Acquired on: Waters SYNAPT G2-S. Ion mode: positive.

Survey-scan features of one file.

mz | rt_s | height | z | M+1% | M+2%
323.990 | 1104 | 5.8e2 | - | - | -
240.986 | 1106 | 1.4e4 | - | - | -
284.045 | 1106 | 1.4e3 | - | - | -
322.988 | 1108 | 2.4e3 | 1 | 25 | -
398.974 | 1108 | 1.7e3 | - | - | -
404.990 | 1109 | 6.6e2 | - | - | -
158.012 | 1110 | 7.5e2 | - | - | -
362.370 | 1110 | 7.2e2 | - | - | -
685.207 | 1110 | 5.1e2 | - | - | -
338.966 | 1111 | 1.2e3 | 1 | 11 | -
710.202 | 1111 | 6.9e2 | - | - | -
760.212 | 1111 | 5.3e2 | - | - | -
224.025 | 1111 | 5.0e2 | - | - | -
540.987 | 1112 | 5.3e2 | 1 | 46 | -
384.997 | 1113 | 9.1e2 | - | - | -
159.008 | 1116 | 1.4e3 | - | - | -
686.198 | 1116 | 7.5e2 | - | - | -
301.018 | 1120 | 1.0e3 | 1 | 30 | -
540.985 | 1122 | 5.0e2 | - | - | -
279.094 | 1126 | 5.7e2 | - | - | -
104.992 | 1132 | 5.0e2 | - | - | -
399.976 | 1132 | 5.0e2 | - | - | -
686.199 | 1138 | 8.1e2 | - | - | -
833.237 | 1144 | 7.4e2 | - | - | -
324.986 | 1150 | 5.2e2 | - | - | -
124.087 | 1151 | 6.0e2 | - | - | -
459.472 | 1151 | 5.3e2 | 1 | 24 | -
760.213 | 1152 | 5.5e2 | 1 | 61 | 25
610.180 | 1153 | 5.6e2 | - | - | -
268.299 | 1153 | 5.0e2 | - | - | -
832.237 | 1155 | 7.8e2 | - | - | -
420.965 | 1155 | 5.4e2 | - | - | -
256.964 | 1158 | 6.3e3 | - | - | -
459.474 | 1161 | 6.1e2 | - | - | -
420.970 | 1161 | 5.1e2 | - | - | -
144.032 | 1165 | 1.1e3 | - | - | -
759.226 | 1165 | 6.9e2 | - | - | -
384.995 | 1168 | 4.8e2 | - | - | -
125.020 | 1172 | 4.9e2 | - | - | -
384.996 | 1179 | 6.0e2 | - | - | -
